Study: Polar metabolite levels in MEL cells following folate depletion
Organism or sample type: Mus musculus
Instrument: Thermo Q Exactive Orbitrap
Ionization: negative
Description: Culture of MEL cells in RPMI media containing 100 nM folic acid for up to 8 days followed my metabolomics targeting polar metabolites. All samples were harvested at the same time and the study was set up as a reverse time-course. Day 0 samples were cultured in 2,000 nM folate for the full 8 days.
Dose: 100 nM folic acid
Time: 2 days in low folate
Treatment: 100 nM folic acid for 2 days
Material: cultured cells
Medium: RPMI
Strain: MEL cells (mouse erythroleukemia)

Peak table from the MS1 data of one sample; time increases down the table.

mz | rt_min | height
244.999 | 8.31 | 1.1e5
325.042 | 8.31 | 1.1e5
130.999 | 8.31 | 1.0e5
191.029 | 8.31 | 9.8e4
304.116 | 8.31 | 9.6e4
204.015 | 8.31 | 9.6e4
398.059 | 8.31 | 9.6e4
399.043 | 8.31 | 9.4e4
380.049 | 8.31 | 8.2e4
580.261 | 8.31 | 6.9e4
127.975 | 8.31 | 6.8e4
286.105 | 8.31 | 6.6e4
250.987 | 8.31 | 6.5e4
94.984 | 8.31 | 6.0e4
258.922 | 8.31 | 5.8e4
188.021 | 8.31 | 5.4e4
371.976 | 8.31 | 5.4e4
216.016 | 8.31 | 4.7e4
517.213 | 8.31 | 4.7e4
249.150 | 8.31 | 3.5e4
218.031 | 8.35 | 5.0e5
378.099 | 8.35 | 3.6e5
133.015 | 8.35 | 3.2e5
188.546 | 8.35 | 2.3e5
257.042 | 8.35 | 2.1e5
408.061 | 8.35 | 1.8e5
379.017 | 8.35 | 1.7e5
161.046 | 8.35 | 1.1e5
202.072 | 8.35 | 1.0e5
78.958 | 8.35 | 9.5e4
449.070 | 8.35 | 8.1e4
154.999 | 8.35 | 8.0e4
160.026 | 8.35 | 4.8e4
407.064 | 8.35 | 4.7e4
156.067 | 8.35 | 4.7e4
113.996 | 8.35 | 3.6e4
355.053 | 8.39 | 5.1e5
232.984 | 8.39 | 5.0e5
116.983 | 8.39 | 4.7e5
96.970 | 8.39 | 4.3e5
